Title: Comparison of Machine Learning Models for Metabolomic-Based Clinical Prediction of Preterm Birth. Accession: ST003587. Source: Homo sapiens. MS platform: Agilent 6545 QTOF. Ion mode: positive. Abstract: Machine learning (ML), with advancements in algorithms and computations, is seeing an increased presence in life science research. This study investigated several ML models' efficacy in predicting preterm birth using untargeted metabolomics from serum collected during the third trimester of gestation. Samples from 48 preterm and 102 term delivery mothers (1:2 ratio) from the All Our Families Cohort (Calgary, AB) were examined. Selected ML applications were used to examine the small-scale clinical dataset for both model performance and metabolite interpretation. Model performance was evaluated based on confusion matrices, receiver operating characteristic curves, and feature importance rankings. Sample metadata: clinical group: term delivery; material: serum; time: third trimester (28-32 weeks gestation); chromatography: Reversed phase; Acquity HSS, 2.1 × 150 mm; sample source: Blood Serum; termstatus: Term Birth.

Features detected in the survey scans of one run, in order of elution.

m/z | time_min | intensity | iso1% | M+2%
204.123 | 2.01 | 1.4e3 | - | -
182.079 | 2.02 | 2.0e3 | - | -
273.094 | 2.02 | 8.6e2 | - | -
419.195 | 2.02 | 4.5e2 | - | -
183.063 | 2.03 | 9.6e2 | - | -
160.097 | 2.03 | 5.0e2 | - | -
217.154 | 2.04 | 2.8e3 | - | -
418.192 | 2.05 | 2.9e3 | - | -
201.073 | 2.05 | 1.1e3 | - | -
239.077 | 2.06 | 1.0e3 | - | -
88.075 | 2.06 | 8.9e2 | - | -
253.118 | 2.07 | 5.3e2 | - | -
122.019 | 2.08 | 4.4e2 | - | -
83.085 | 2.08 | 4.4e2 | - | -
188.128 | 2.09 | 5.6e2 | - | -
239.175 | 2.09 | 5.3e2 | - | -
144.048 | 2.11 | 3.0e3 | - | -
321.141 | 2.11 | 7.1e2 | - | -
159.065 | 2.11 | 5.7e2 | - | -
128.106 | 2.12 | 6.2e2 | - | -
127.073 | 2.13 | 1.1e3 | - | -
281.090 | 2.13 | 6.2e2 | - | -
189.043 | 2.13 | 1.7e3 | - | -
122.096 | 2.13 | 1.4e3 | - | -
118.046 | 2.13 | 8.4e2 | - | -
212.578 | 2.13 | 6.5e2 | - | -
276.143 | 2.14 | 1.8e3 | - | -
81.010 | 2.14 | 6.0e2 | - | -
174.112 | 2.14 | 8.5e2 | - | -
166.047 | 2.14 | 7.3e2 | - | -
289.125 | 2.14 | 6.4e2 | - | -
166.554 | 2.14 | 4.5e2 | - | -
158.027 | 2.16 | 6.5e2 | - | -
363.226 | 2.16 | 5.6e2 | - | -
187.094 | 2.17 | 2.7e3 | - | -
153.052 | 2.17 | 5.7e2 | - | -
101.060 | 2.18 | 6.4e2 | - | -
191.079 | 2.18 | 2.8e3 | 9 | -
242.100 | 2.19 | 8.4e2 | - | -
227.052 | 2.21 | 8.8e2 | - | -
132.053 | 2.21 | 8.1e2 | - | -
99.003 | 2.21 | 7.7e2 | - | -
247.049 | 2.22 | 1.2e3 | - | -
240.084 | 2.22 | 8.5e2 | - | -
162.091 | 2.22 | 7.6e2 | - | -
186.074 | 2.23 | 7.6e2 | - | -
252.123 | 2.23 | 4.7e2 | - | -
167.056 | 2.23 | 4.5e2 | - | -
155.001 | 2.23 | 8.7e2 | - | -
98.518 | 2.23 | 8.4e2 | - | -
124.028 | 2.24 | 1.5e3 | - | -
80.993 | 2.24 | 5.5e2 | - | -
99.044 | 2.25 | 1.0e3 | - | -
124.076 | 2.25 | 5.3e2 | - | -
139.036 | 2.26 | 1.1e3 | - | -
320.095 | 2.26 | 9.8e2 | - | -
158.118 | 2.27 | 4.6e2 | - | -
228.066 | 2.27 | 4.4e2 | - | -
171.063 | 2.28 | 2.7e3 | - | -
98.059 | 2.28 | 4.8e2 | - | -
204.123 | 2.30 | 1.0e3 | - | -
164.920 | 2.31 | 6.4e2 | - | -
214.077 | 2.31 | 4.6e2 | - | -
130.966 | 2.32 | 8.4e2 | - | -
216.196 | 2.32 | 6.2e2 | - | -
97.969 | 2.32 | 4.8e2 | - | -
247.128 | 2.35 | 8.0e2 | - | -
214.118 | 2.35 | 9.2e2 | - | -
228.969 | 2.35 | 6.6e2 | - | -
107.951 | 2.37 | 4.7e2 | - | -
149.020 | 2.37 | 7.4e2 | - | -
155.068 | 2.37 | 5.2e2 | - | -
182.092 | 2.37 | 4.6e2 | - | -
105.935 | 2.38 | 5.7e2 | - | -
182.985 | 2.38 | 9.5e2 | - | -
203.089 | 2.38 | 5.1e2 | - | -
188.127 | 2.40 | 5.2e2 | - | -
164.032 | 2.41 | 1.1e3 | - | -
199.094 | 2.43 | 4.7e2 | - | -
229.104 | 2.44 | 7.2e2 | - | -
182.079 | 2.44 | 5.3e2 | - | -
239.139 | 2.44 | 4.7e2 | - | -
111.091 | 2.45 | 2.3e3 | - | -
195.082 | 2.45 | 2.5e3 | 11 | -
91.504 | 2.45 | 5.1e2 | - | -
334.173 | 2.46 | 6.5e2 | - | -
163.034 | 2.46 | 1.2e3 | - | -
136.075 | 2.46 | 1.1e3 | - | -
202.144 | 2.47 | 1.7e3 | - | -
209.092 | 2.48 | 2.8e3 | 11 | -
152.068 | 2.48 | 1.2e3 | - | -
201.073 | 2.48 | 1.0e3 | - | -
224.126 | 2.48 | 5.2e2 | - | -
158.088 | 2.48 | 4.4e2 | - | -
305.085 | 2.48 | 7.4e2 | - | -
192.065 | 2.48 | 5.5e2 | - | -
138.091 | 2.49 | 2.8e3 | - | -
306.150 | 2.50 | 1.9e3 | - | -
168.063 | 2.50 | 1.2e3 | - | -
215.053 | 2.50 | 5.7e2 | - | -
227.186 | 2.51 | 1.0e3 | - | -
188.097 | 2.51 | 8.3e2 | - | -
275.109 | 2.52 | 7.6e2 | - | -
139.034 | 2.52 | 4.9e2 | - | -
169.047 | 2.53 | 2.3e3 | - | -
226.105 | 2.54 | 6.6e2 | - | -
172.096 | 2.54 | 9.6e2 | - | -
243.083 | 2.55 | 1.1e3 | - | -
296.079 | 2.55 | 8.1e2 | - | -
91.054 | 2.56 | 1.9e3 | - | -
283.165 | 2.56 | 1.6e3 | 16 | -
102.046 | 2.56 | 9.5e2 | - | -
167.067 | 2.56 | 6.3e2 | - | -
119.073 | 2.56 | 6.1e2 | - | -
198.113 | 2.56 | 4.6e2 | - | -
210.050 | 2.56 | 2.9e3 | - | -
188.068 | 2.57 | 3.2e3 | 21 | -
77.039 | 2.57 | 1.2e3 | - | -
93.070 | 2.57 | 1.2e3 | - | -
105.069 | 2.57 | 8.9e2 | - | -
95.049 | 2.58 | 2.4e3 | - | -
250.038 | 2.58 | 8.1e2 | - | -
118.065 | 2.58 | 5.9e2 | - | -
98.059 | 2.58 | 5.5e2 | - | -
132.052 | 2.58 | 4.9e2 | - | -
148.544 | 2.58 | 4.6e2 | - | -
191.078 | 2.58 | 4.4e2 | - | -
104.057 | 2.58 | 3.0e3 | - | -
282.119 | 2.58 | 9.6e2 | - | -
225.123 | 2.58 | 7.4e2 | - | -
471.230 | 2.59 | 1.2e3 | - | -
211.057 | 2.59 | 7.0e2 | - | -
122.088 | 2.59 | 8.4e2 | - | -
189.043 | 2.60 | 1.3e3 | - | -
350.120 | 2.60 | 4.7e2 | - | -
329.141 | 2.61 | 7.3e2 | - | -
87.081 | 2.61 | 5.0e2 | - | -
310.127 | 2.61 | 1.7e3 | - | -
279.131 | 2.61 | 7.5e2 | - | -
92.536 | 2.62 | 8.6e2 | - | -
120.043 | 2.62 | 4.4e2 | - | -
175.107 | 2.62 | 6.1e2 | - | -
169.095 | 2.62 | 4.4e2 | - | -
118.047 | 2.63 | 9.4e2 | - | -
227.089 | 2.64 | 3.2e3 | - | -
265.154 | 2.64 | 9.8e2 | - | -
216.084 | 2.64 | 6.9e2 | - | -
203.053 | 2.65 | 1.3e3 | - | -
221.126 | 2.66 | 1.0e3 | - | -
273.094 | 2.66 | 6.2e2 | - | -
199.058 | 2.67 | 3.2e3 | - | -
184.028 | 2.67 | 9.5e2 | - | -
110.542 | 2.67 | 4.9e2 | - | -
90.028 | 2.68 | 9.6e2 | - | -
99.044 | 2.68 | 4.9e2 | - | -
158.118 | 2.69 | 1.1e3 | - | -
90.091 | 2.70 | 2.6e3 | - | -
106.041 | 2.70 | 5.3e2 | - | -
245.150 | 2.70 | 4.7e2 | - | -
173.081 | 2.70 | 9.1e2 | - | -
285.178 | 2.71 | 1.9e3 | - | -
204.123 | 2.71 | 1.5e3 | - | -
114.092 | 2.71 | 1.5e3 | - | -
212.035 | 2.72 | 2.6e3 | - | -
261.059 | 2.72 | 8.3e2 | - | -
215.085 | 2.72 | 4.8e2 | - | -
125.071 | 2.73 | 1.2e3 | - | -
239.078 | 2.73 | 4.6e2 | - | -
216.054 | 2.73 | 4.4e2 | - | -
152.069 | 2.74 | 5.3e2 | - | -
170.081 | 2.75 | 4.4e2 | - | -
180.101 | 2.76 | 7.0e2 | - | -
169.084 | 2.76 | 5.1e2 | - | -
187.094 | 2.77 | 1.3e3 | - | -
190.143 | 2.77 | 8.1e2 | - | -
217.104 | 2.78 | 7.9e2 | - | -
262.105 | 2.78 | 7.4e2 | - | -
139.076 | 2.78 | 5.7e2 | - | -
186.074 | 2.78 | 1.1e3 | - | -
125.060 | 2.78 | 7.0e2 | - | -
146.042 | 2.78 | 4.3e2 | - | -
205.045 | 2.79 | 1.6e3 | - | -
120.531 | 2.79 | 6.9e2 | - | -
97.008 | 2.79 | 4.9e2 | - | -
261.121 | 2.80 | 2.1e3 | - | -
326.243 | 2.80 | 8.8e2 | - | -
184.066 | 2.81 | 1.1e3 | - | -
168.063 | 2.82 | 2.2e3 | - | -
291.139 | 2.82 | 6.0e2 | - | -
240.123 | 2.82 | 2.8e3 | 16 | -
295.128 | 2.82 | 1.4e3 | - | -
164.068 | 2.82 | 1.3e3 | - | -
185.042 | 2.82 | 4.9e2 | - | -
205.094 | 2.83 | 6.6e2 | - | -
334.173 | 2.84 | 2.1e3 | 18 | -
224.126 | 2.84 | 8.7e2 | - | -
184.040 | 2.84 | 6.6e2 | - | -
307.162 | 2.85 | 2.7e3 | 15 | -
185.079 | 2.85 | 2.1e3 | - | -
240.084 | 2.85 | 9.1e2 | - | -
